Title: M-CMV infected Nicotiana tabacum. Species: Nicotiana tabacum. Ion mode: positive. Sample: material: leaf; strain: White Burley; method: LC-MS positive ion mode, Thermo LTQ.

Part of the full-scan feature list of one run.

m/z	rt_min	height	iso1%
269.5	5.66	1.0e4	-
933.9	5.67	2.8e4	-
738.2	5.67	1.8e4	54
928.1	5.67	1.7e4	-
610.0	5.67	9.3e3	-
330.3	5.68	2.2e4	-
339.5	5.68	1.1e4	-
162.3	5.68	1.0e4	-
849.6	5.68	1.0e4	-
759.7	5.68	2.5e4	48
628.7	5.68	1.4e4	-
903.3	5.68	1.4e4	-
877.7	5.68	1.2e4	-
949.8	5.68	1.1e4	-
411.6	5.68	1.1e4	-
842.7	5.68	9.9e3	-
985.7	5.68	9.2e3	81
792.5	5.69	5.0e4	51
417.4	5.69	2.3e4	-
622.6	5.69	2.1e4	-
323.5	5.69	1.4e4	-
808.0	5.69	1.3e4	-
990.8	5.69	1.2e4	-
855.6	5.69	1.2e4	-
895.8	5.69	1.1e4	-
742.8	5.69	1.1e4	-
670.7	5.69	1.0e4	-
854.4	5.69	9.4e3	-
973.4	5.69	9.3e3	-
796.8	5.70	4.4e4	-
271.4	5.70	4.2e4	-
795.8	5.70	3.5e4	-
792.0	5.70	2.8e4	-
349.5	5.70	2.2e4	-
918.8	5.70	1.9e4	-
863.3	5.70	1.6e4	-
651.9	5.70	1.6e4	-
812.6	5.70	1.5e4	-
584.7	5.70	1.5e4	-
859.7	5.70	1.4e4	-
